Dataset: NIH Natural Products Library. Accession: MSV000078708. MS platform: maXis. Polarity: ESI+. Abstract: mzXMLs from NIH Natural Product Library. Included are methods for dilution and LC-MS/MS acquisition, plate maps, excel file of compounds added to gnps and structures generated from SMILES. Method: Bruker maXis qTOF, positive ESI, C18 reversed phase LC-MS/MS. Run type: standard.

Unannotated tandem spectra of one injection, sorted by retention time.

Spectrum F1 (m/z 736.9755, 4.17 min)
209.1343 20
214.0209 21
283.0660 21
344.0500 23
358.1159 23
378.9251 32
380.1104 100
381.1143 43
483.0768 22
558.0304 23

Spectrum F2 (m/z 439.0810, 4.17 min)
102.0684 31
129.0664 28
148.0552 29
160.0776 46
217.0950 57
235.0993 50
273.0192 35
288.1714 100
291.0085 28
310.1042 30

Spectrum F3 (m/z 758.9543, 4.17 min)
214.9420 14
402.0925 100
403.0920 23
415.4429 15
499.0641 15
539.0176 17
576.3641 20
580.4471 14
627.1329 14
740.2065 15

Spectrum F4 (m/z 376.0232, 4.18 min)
128.0780 38
147.0473 46
178.0767 44
185.0609 44
186.0657 37
187.0766 37
215.0671 76
253.2957 35
284.1234 100
312.1188 38

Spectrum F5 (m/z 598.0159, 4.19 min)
184.0655 35
203.0810 100
218.0946 61
242.0394 50
253.0625 43
258.0898 47
264.0595 60
454.0916 72
455.1011 33
511.1523 93

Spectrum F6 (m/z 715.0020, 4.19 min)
201.7742 19
215.0700 31
283.8416 20
284.1329 31
285.1288 36
312.1205 39
358.1276 100
359.1329 24
402.0938 18
495.0347 19

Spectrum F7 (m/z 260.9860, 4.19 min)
115.0578 34
116.0619 31
131.0524 86
145.0656 32
148.0309 32
159.0862 51
169.0755 32
174.0680 100
175.0670 43
202.0573 31

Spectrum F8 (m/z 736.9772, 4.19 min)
133.0857 15
140.0747 21
197.0694 18
299.0348 17
333.2128 17
380.1090 100
381.1076 27
402.0929 18
436.4388 14
474.2328 15

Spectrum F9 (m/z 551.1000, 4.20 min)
166.0920 35
210.1254 64
238.1532 62
239.1600 38
266.1512 35
283.1680 39
387.0417 38
387.2358 100
387.2963 42
398.8496 39

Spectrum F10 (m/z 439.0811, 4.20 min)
152.9750 30
160.0779 30
175.1064 38
189.8994 31
190.1052 33
198.9346 31
217.0952 100
218.0974 32
288.1685 95
289.1745 52

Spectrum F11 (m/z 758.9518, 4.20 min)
160.0342 44
170.0707 20
175.0880 20
201.0398 17
303.1686 18
402.0904 100
403.0914 29
432.0757 17
437.1418 17
613.0573 17

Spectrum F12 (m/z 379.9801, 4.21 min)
128.0623 48
133.0333 49
177.9360 58
203.0714 45
215.0559 50
254.0026 46
283.0587 100
284.0565 79
301.0262 48
322.6641 47

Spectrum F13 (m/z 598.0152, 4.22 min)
203.0823 63
258.0852 63
264.0621 87
292.0523 93
307.0614 66
411.0866 83
413.0871 60
454.0942 98
511.1541 100
512.1501 80

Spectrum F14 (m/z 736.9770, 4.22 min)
163.0259 6
171.8561 7
276.0333 6
283.0647 6
301.0760 6
358.1335 11
380.1086 100
381.1161 22
452.4967 6
613.0728 8

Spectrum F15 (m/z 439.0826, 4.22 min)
133.0537 24
160.0688 26
163.9573 32
174.0889 25
189.1016 56
203.0629 25
217.0978 100
284.1371 27
288.1710 62
289.1785 43

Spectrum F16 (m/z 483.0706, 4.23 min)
121.0641 100
122.0652 15
130.0669 14
132.0835 22
133.0858 14
159.0931 18
187.0833 22
188.0884 12
391.0699 12
402.0985 20

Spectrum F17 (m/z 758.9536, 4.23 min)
158.0104 12
160.0332 30
359.3072 12
380.1061 22
401.8327 12
402.0951 100
403.1018 20
404.0740 12
523.6813 14
708.0582 13

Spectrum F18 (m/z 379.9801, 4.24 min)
133.0284 63
185.0572 73
215.0704 46
283.0536 88
284.1287 87
299.9995 70
304.9319 68
326.0586 48
328.2148 60
352.0964 100

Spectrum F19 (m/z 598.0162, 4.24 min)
203.0812 72
218.0939 62
258.0862 59
264.0525 44
454.0924 100
455.0999 52
511.1524 73
512.1605 55
513.1523 58
514.1522 46

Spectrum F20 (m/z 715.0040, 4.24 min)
113.9385 9
129.0717 14
187.0734 11
215.0708 35
284.1261 56
312.1202 44
313.1213 23
358.1268 100
359.1286 37
402.0934 14

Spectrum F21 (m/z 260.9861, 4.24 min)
117.0710 60
131.0489 58
141.0210 52
141.0716 54
147.0459 48
147.0785 48
158.0406 47
174.0674 100
202.0638 98
203.0721 87

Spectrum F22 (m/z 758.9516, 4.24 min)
160.0350 14
161.0018 9
162.0414 10
247.0346 9
295.9935 8
349.9784 9
380.0942 11
402.0949 100
403.0926 23
483.0724 8

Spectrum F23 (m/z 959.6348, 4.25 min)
158.0181 25
296.9290 28
402.0918 100
413.0732 26
454.1195 43
598.2240 54
600.2101 29
601.2128 49
620.2043 48
775.1454 34

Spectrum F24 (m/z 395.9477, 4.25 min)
117.0829 54
128.0802 51
215.0747 54
245.0024 52
246.0783 48
273.0041 74
284.1352 100
316.9657 46
319.0527 47
389.1083 46

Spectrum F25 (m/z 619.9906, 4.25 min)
188.0829 63
261.0822 67
284.1270 81
312.1069 51
313.1399 56
319.0598 48
358.1299 100
367.1279 51
368.1536 49
472.0643 51

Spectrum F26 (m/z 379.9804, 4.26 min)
115.0629 100
175.0933 88
204.0252 92
217.0831 98
261.0736 96
271.0330 96
283.0515 88
294.2563 98
318.1216 90
322.7853 98

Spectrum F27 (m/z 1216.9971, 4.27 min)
238.0030 18
353.1688 19
402.0910 17
409.1424 17
617.2137 19
620.2036 100
621.2002 33
622.2058 44
869.9276 20
953.3013 19

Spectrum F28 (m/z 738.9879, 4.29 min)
252.0586 39
284.1301 44
325.7673 50
380.1096 96
381.1117 46
382.1228 100
383.1235 46
402.0759 49
454.3526 40
631.9966 48

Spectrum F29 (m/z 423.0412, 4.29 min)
117.9631 86
184.0675 63
203.0627 71
217.1007 67
219.1259 82
251.0264 61
302.3480 78
313.0481 100
344.0942 84
375.2032 69

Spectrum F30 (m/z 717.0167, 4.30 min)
116.9988 33
161.0446 34
245.0867 37
284.1212 34
360.1443 100
361.1411 72
436.0732 36
484.1533 34
585.9261 37
671.6052 41

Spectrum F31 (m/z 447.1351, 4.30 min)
190.0327 91
191.0394 60
211.0381 60
237.1503 100
240.0185 89
259.1414 91
275.0420 60
333.0677 71
380.8646 82
387.2260 60

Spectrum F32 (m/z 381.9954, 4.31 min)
100.0755 96
105.0700 66
157.0712 84
167.0089 76
173.8551 66
176.0849 78
189.0939 100
209.0737 66
285.0735 90
360.1409 90

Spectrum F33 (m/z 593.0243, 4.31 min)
227.0708 100
241.0847 49
335.1265 45
352.1422 44
511.1706 73
519.3537 51
523.1910 57
532.1725 54
550.1818 82
562.1829 55

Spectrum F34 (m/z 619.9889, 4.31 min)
146.0254 46
203.0683 35
242.0559 32
331.0909 34
367.1488 100
461.8752 35
565.2701 37
617.3619 35
617.8615 38
618.3761 34

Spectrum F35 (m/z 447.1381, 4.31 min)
134.0860 62
190.0221 75
213.1045 63
247.9674 63
295.7159 66
296.0548 71
308.9974 65
313.8478 63
361.1198 100
430.1169 75

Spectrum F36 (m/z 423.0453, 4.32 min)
109.1046 91
160.0686 100
161.0715 76
240.0876 78
289.1727 74
314.1370 84
337.1188 76
356.8023 67
357.6938 76
361.1388 71

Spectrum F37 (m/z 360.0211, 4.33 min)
100.0762 63
112.0766 51
128.0697 55
174.0653 44
177.0546 82
189.0915 63
202.0623 37
203.0708 50
205.0862 100
217.0866 100

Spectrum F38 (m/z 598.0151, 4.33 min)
203.0814 31
218.0950 30
258.0854 32
264.0562 24
411.0889 27
454.0919 67
455.0988 36
456.0943 24
511.1511 100
512.1557 35

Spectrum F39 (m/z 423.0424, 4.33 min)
116.0749 52
120.9934 49
134.0540 46
146.0602 43
162.9444 42
217.0947 90
241.0833 43
282.0805 58
288.1721 100
310.1074 46

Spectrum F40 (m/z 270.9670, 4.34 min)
131.0493 37
149.0269 48
153.0196 100
159.0812 37
169.0645 35
173.0608 38
215.0691 64
216.0706 32
243.0629 70
253.0511 40

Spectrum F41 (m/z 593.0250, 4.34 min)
125.0128 53
146.0350 52
158.0129 53
282.2343 56
295.0044 50
310.2231 50
429.0979 51
511.1631 100
548.2049 56
591.3193 56

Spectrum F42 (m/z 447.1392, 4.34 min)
190.0311 72
223.8680 74
261.0382 83
263.0970 100
314.2146 69
335.0682 69
363.1005 72
398.0946 84
421.9216 76
445.2228 86

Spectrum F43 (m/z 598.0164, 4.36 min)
203.0800 25
218.0976 24
242.0372 24
258.0870 48
307.0578 25
411.0895 39
454.0944 55
511.1502 100
512.1568 28
513.1492 30

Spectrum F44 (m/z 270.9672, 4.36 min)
115.0542 16
141.0736 23
149.0237 35
153.0164 100
155.0483 17
169.0664 32
197.0576 19
215.0704 89
243.0658 41
253.0520 42

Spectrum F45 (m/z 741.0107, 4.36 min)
305.1504 16
314.6803 18
360.1429 16
363.4456 18
382.1231 100
383.1372 47
384.1322 22
404.0881 23
404.1110 16
434.0884 15

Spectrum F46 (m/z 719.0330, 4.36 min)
128.0733 14
157.0700 11
174.0702 11
189.0948 16
217.0883 22
218.0861 10
245.0755 22
360.1440 100
361.1484 19
404.1092 11

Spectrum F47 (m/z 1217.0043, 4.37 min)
296.0444 11
367.1360 24
399.7362 11
404.1106 19
620.0298 17
620.2050 100
621.2052 28
622.1981 35
623.2128 22
807.5482 11

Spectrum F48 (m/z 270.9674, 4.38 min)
115.0548 20
121.0297 24
141.0699 29
145.0275 21
153.0185 100
165.0171 22
197.0612 38
215.0693 38
243.0635 57
253.0488 23

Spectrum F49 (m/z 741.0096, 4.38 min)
223.2282 17
227.1377 23
382.1278 100
383.1672 16
385.0512 16
404.1047 26
407.0997 20
417.0952 15
509.5444 17
618.9651 19

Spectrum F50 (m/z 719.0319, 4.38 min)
128.0714 31
168.2019 22
205.0938 25
217.0935 18
224.0646 21
262.0553 16
263.0843 27
360.1452 100
361.1776 17
517.7674 16

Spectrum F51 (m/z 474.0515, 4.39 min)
142.0010 30
196.0537 27
239.0586 100
240.0653 26
251.0483 24
261.1057 29
272.0705 28
323.1223 68
332.0041 27
343.0482 25

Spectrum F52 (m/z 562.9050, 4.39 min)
156.9090 27
227.0627 30
271.0821 26
272.0529 26
292.1331 29
293.0373 100
313.2029 25
333.2491 26
354.1081 26
441.0913 33

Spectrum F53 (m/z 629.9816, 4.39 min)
130.1426 14
202.0647 12
205.0898 27
206.0914 21
217.0835 14
218.0819 24
271.0562 36
272.0538 20
360.1429 100
361.1479 17

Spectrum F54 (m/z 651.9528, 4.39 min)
116.9966 15
137.1410 17
346.2905 17
357.7202 17
382.1288 100
384.0209 16
416.1080 17
450.9225 17
473.9684 15
484.1924 17

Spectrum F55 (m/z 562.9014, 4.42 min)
101.0012 28
213.7816 22
271.0631 40
272.0590 42
293.0428 100
294.0479 28
294.0816 27
295.0551 30
327.0299 29
450.0135 23

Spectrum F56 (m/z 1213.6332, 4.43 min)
192.1906 49
226.9483 48
602.9858 54
620.2076 85
630.8649 51
762.8081 56
787.5492 53
853.5320 51
943.9781 100
1044.0150 49

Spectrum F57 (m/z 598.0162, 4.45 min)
146.0239 28
203.0808 45
218.0957 35
258.0857 54
264.0560 31
411.0883 48
454.0940 73
511.1502 100
512.1557 37
513.1503 28

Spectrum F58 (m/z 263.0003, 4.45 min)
103.0640 24
105.0393 24
109.8980 28
133.0672 22
161.0545 43
175.0764 37
176.0427 49
177.0524 23
203.0681 100
204.0775 96

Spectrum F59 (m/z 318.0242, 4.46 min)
98.0667 48
122.9452 44
152.9724 50
176.0489 51
177.0579 72
187.9870 38
205.0508 100
228.8866 54
233.0364 41
262.0765 48

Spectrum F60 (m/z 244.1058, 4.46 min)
103.0498 40
121.1006 40
129.9110 41
151.1318 31
180.1685 100
226.0739 14
228.7361 24

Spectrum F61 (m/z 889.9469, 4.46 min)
356.1895 30
367.1334 66
400.9905 32
579.0659 41
599.8188 31
616.9906 34
620.2019 100
621.1731 31
621.2057 40
623.2208 30

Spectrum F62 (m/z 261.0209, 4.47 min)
127.9991 37
129.0709 100
150.1914 25
154.0798 27
159.0755 32
187.0788 33
188.0782 39
200.0703 34
203.0668 72
204.0760 63

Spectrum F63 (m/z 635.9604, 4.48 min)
97.9919 48
234.1378 53
306.2886 100
375.8896 45
410.0527 37
420.8840 36
424.8375 36
489.9422 35
500.1714 39
566.7712 34

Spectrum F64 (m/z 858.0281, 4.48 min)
242.0549 20
281.7664 14
367.1399 47
588.2599 13
618.8415 14
620.2029 100
620.9326 12
621.2059 51
622.1956 33
623.1985 26

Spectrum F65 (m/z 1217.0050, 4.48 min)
367.1352 18
474.7661 12
620.2017 100
620.6549 12
621.2064 51
622.2045 68
738.5229 13
804.2943 11
868.8419 11
1005.1074 13

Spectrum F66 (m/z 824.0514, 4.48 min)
242.0546 20
339.1105 34
367.1329 34
424.9483 17
430.9347 18
604.2529 18
606.8345 20
620.2006 100
621.2077 41
622.1942 26

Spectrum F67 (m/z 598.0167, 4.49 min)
184.0621 33
203.0812 56
218.0962 42
258.0868 48
264.0566 38
411.0887 49
454.0938 83
511.1513 100
512.1537 36
513.1498 36

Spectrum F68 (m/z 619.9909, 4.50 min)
242.0481 24
254.0686 23
268.1080 33
340.9479 31
341.2346 23
350.1190 23
362.8840 25
367.1378 100
368.1295 25
579.1232 29

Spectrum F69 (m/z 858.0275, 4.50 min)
298.0337 11
367.1329 26
537.4050 11
612.9825 12
620.2017 100
621.2001 31
621.2825 9
622.2009 39
623.1996 18
853.7303 10

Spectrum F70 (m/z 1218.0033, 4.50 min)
242.0497 4
243.0586 3
367.1363 7
368.1412 3
619.7205 3
620.2016 100
621.2056 44
622.2039 46
623.2000 15
624.1889 3

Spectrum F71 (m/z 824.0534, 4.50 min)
110.1025 28
126.0943 28
242.0491 48
258.0815 27
367.1329 29
368.1311 30
389.4019 31
620.1974 100
621.2026 30
623.2196 37

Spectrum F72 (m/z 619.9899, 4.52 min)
126.0929 62
242.0518 75
294.0396 28
302.1396 30
334.3648 27
339.1052 42
349.1372 28
367.1389 100
368.1357 28
445.1040 28

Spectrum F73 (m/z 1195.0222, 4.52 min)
258.0859 9
454.0941 25
511.1527 33
512.1536 13
513.1479 13
514.1451 9
598.2181 100
599.2222 56
600.2186 43
601.2232 18

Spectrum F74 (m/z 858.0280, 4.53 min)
261.1031 9
296.1364 8
367.1307 47
368.1729 11
439.9835 8
620.2069 100
621.2012 46
622.2002 43
623.1805 12
623.1960 9

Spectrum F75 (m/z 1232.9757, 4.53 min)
576.8594 21
598.2178 25
601.2520 15
622.1783 18
635.8836 20
636.1761 100
637.1811 22
638.1700 96
639.1783 24
639.4318 15

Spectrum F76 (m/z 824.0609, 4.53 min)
269.1059 37
349.1252 36
367.1422 33
411.0640 34
498.2893 42
620.2037 100
621.2086 56
622.1913 66
622.2760 36
623.2100 95

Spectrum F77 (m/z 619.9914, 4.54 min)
132.0955 24
225.0635 28
225.1441 25
242.0566 60
339.1173 36
367.1349 100
368.1358 35
550.8124 28
580.3260 29
601.2183 25

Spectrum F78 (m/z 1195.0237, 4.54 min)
454.0942 19
455.0986 6
456.0917 9
511.1519 32
512.1492 11
513.1540 18
598.2194 100
599.2230 40
600.2201 31
601.2144 8

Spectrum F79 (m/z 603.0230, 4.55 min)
203.0814 44
218.0959 28
255.0601 26
258.0870 39
413.0866 35
456.0937 76
457.0943 29
513.1506 100
514.1531 48
600.2194 32

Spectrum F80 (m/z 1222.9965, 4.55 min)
254.0522 4
349.1227 5
367.1382 16
368.1346 9
620.2008 76
621.2056 69
622.1979 100
623.2021 50
624.2075 12
625.2072 4

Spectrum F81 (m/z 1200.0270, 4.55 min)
454.0942 21
455.0930 20
511.1460 57
512.1522 47
513.1533 17
598.2191 100
599.2214 58
600.2191 77
601.2255 33
602.2208 23

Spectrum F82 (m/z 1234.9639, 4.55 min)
354.0740 17
370.8781 18
464.1016 22
599.2338 21
622.2175 23
636.1729 100
637.1903 37
638.1749 47
639.1863 31
640.1788 57

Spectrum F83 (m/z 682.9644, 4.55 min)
324.1200 27
339.1056 42
342.9206 27
345.1540 31
350.1191 28
357.9607 31
396.1666 29
620.1982 100
622.1976 34
622.2528 32

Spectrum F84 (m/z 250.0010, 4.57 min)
128.0507 22
165.0715 18
190.0606 13
191.0725 61
192.0819 100
193.0850 26
194.0938 16
204.0838 19
220.0762 16
222.0855 27

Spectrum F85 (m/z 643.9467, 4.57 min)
146.0222 30
203.0835 38
235.0605 66
258.0839 69
457.0443 55
500.0465 51
555.0965 57
557.1057 100
558.1089 32
642.1791 64

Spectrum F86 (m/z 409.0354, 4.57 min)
107.0603 100
135.0562 77
155.8289 44
192.0364 49
219.0593 78
230.9267 46
233.0791 39
253.0591 43
283.0574 45
346.9129 48

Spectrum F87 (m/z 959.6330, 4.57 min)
156.9514 43
368.1315 34
511.1584 39
619.6584 32
620.1952 100
622.2360 43
622.7538 33
637.8285 35
749.1126 38
757.5579 36

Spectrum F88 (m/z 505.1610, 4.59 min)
150.0694 76
274.3161 74
304.7925 68
311.2124 82
313.1958 77
342.8914 82
355.1875 82
430.2752 71
436.2932 74
448.8244 100

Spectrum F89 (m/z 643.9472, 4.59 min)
203.0859 56
217.0858 53
218.0924 100
229.0915 57
235.0657 47
258.0832 52
335.9927 47
457.0363 84
499.0377 45
557.1025 89

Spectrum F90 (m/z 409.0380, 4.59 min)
105.0741 60
107.0589 100
108.8760 67
135.0552 90
137.0641 63
151.9772 64
203.0711 53
270.0803 53
272.0562 52
353.1063 65

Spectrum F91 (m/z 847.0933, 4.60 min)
191.0586 28
252.1658 28
356.9188 33
620.2079 100
621.2136 36
622.2061 56
644.1725 28
675.9961 31
680.0383 31
699.0879 28

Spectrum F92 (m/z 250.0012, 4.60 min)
114.0595 31
128.0013 30
152.0595 36
165.0708 31
166.0765 29
191.0731 70
192.0829 100
193.1053 39
194.1002 35
222.0897 47

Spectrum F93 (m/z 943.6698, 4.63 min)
135.0027 100
197.1866 48
250.1808 58
301.1549 49
434.2459 45
548.9365 39
578.8170 66
590.7722 72
641.8607 39
884.4332 42

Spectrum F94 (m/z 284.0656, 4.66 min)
95.0821 50
115.0500 38
171.0635 39
193.2352 67
200.0665 43
213.0899 39
214.0870 52
240.1020 100
241.1048 37
252.1531 50

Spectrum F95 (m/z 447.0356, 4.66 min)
134.9195 73
211.9351 71
226.0320 95
269.0606 87
275.0383 93
287.1268 62
291.9357 100
297.7659 55
342.9650 56
412.0618 58

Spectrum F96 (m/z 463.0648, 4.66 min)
146.0569 86
147.0673 100
148.0889 55
159.9803 49
161.0798 50
192.1191 92
291.0081 51
355.1683 59
387.2059 51
421.2366 53

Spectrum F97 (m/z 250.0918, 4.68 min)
116.0062 46
121.0284 100
150.0596 54
151.0585 49
157.1085 55
165.1340 61
171.9002 49
192.0060 46
205.1267 58
241.0894 57

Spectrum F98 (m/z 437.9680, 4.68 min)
128.0688 54
156.0662 33
225.0542 47
253.0508 34
265.0443 30
282.0499 28
283.0578 100
284.0660 34
294.0492 28
295.0609 77

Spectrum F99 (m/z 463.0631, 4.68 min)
146.0572 59
148.0792 50
160.0749 42
172.0766 42
175.0762 88
189.1024 68
190.1106 100
337.9743 46
355.1629 77
357.1744 45

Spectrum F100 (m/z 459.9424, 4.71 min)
102.0704 42
150.0451 43
164.1152 43
173.0897 100
189.0985 54
316.2041 45
364.1185 69
364.8625 49
367.1662 53
454.1743 44

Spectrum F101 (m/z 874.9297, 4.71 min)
283.0586 16
284.0721 6
295.0598 14
296.0649 6
325.9720 4
364.1191 8
392.1133 6
438.1177 100
439.1174 41
440.1259 8

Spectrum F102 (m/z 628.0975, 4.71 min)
251.0421 12
359.0277 11
379.1754 23
416.9002 13
462.4872 12
464.9516 11
483.0983 12
528.2596 100
529.2634 39
530.2574 27

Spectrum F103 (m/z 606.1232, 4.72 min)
112.0772 87
183.1168 58
252.0743 48
254.1538 80
264.9145 46
323.0572 47
375.2378 100
485.0662 92
506.2981 67
507.2820 54

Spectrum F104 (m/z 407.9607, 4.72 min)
192.9284 38
209.0587 47
251.1493 49
265.0517 46
278.0770 36
293.0496 100
296.0275 36
297.0352 93
298.0470 37
306.1126 36

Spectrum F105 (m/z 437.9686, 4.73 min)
98.0599 13
100.0767 16
128.0707 15
197.0600 14
225.0550 56
253.0509 21
283.0600 100
284.0621 22
294.0517 14
295.0595 37

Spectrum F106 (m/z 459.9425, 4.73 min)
236.9879 46
283.0613 100
324.0271 42
329.8718 62
339.0219 41
353.0006 65
365.1403 44
400.2144 43
415.0291 48
439.1304 75

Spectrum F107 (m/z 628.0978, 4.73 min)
308.1388 6
379.1702 6
397.2221 5
417.0345 4
482.0773 4
508.0633 4
528.2603 100
529.2651 26
530.2579 13
531.2734 6

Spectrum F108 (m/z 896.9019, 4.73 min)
226.9519 5
283.0643 9
335.4001 5
438.1158 15
439.1116 6
460.1002 100
461.1050 27
476.0648 7
478.1157 5
495.0793 6

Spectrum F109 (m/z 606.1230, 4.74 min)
112.0771 30
155.1205 22
183.1118 100
193.1321 24
254.1477 24
271.1808 43
286.0356 19
292.8992 16
314.1512 20
375.2358 71

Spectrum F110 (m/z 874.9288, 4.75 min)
128.0706 3
283.0582 19
284.0589 3
295.0596 10
296.0579 3
364.1196 4
392.1132 4
438.1181 100
439.1214 29
440.1197 8

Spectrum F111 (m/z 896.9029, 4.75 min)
227.0718 4
250.1789 4
283.7948 4
438.1167 15
456.9697 4
459.9271 4
460.0979 100
460.9626 4
461.0985 18
476.0582 4

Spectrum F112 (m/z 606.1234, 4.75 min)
105.0689 86
112.0757 93
183.1136 76
254.1471 48
255.1499 51
264.1699 48
314.1538 73
375.2366 100
402.2033 51
506.2884 49

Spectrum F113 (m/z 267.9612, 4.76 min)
96.8937 59
112.9655 55
141.0083 89
159.0201 90
164.0095 96
170.0147 61
188.0223 100
196.0594 53
197.0238 60
224.0415 70

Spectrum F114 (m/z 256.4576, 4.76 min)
111.0109 47
136.0143 51
150.0208 63
157.0563 50
159.0228 100
160.0183 59
165.0165 48
168.0279 54
168.0627 59
209.0191 48

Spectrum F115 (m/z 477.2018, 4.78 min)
250.1773 100
251.1798 30
252.1754 14
283.0688 15
283.1714 14
288.1768 14
291.1203 15
349.0069 15
427.1132 15
475.1912 14

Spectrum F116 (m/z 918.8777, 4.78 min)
158.0305 41
453.9423 42
454.1106 32
454.9266 35
482.0832 86
515.9305 36
565.9580 49
657.9501 35
677.9760 77
789.9820 100

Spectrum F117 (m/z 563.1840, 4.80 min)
107.9704 85
266.1371 95
315.0196 90
331.2068 76
335.1448 78
339.9789 100
371.2390 76
426.2869 88
452.0687 78
556.9116 80

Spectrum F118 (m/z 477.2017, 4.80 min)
180.8334 10
250.1768 100
251.1769 21
252.1772 8
302.9989 8
327.2021 8
342.1107 8
345.0288 8
349.2896 9
475.2866 10
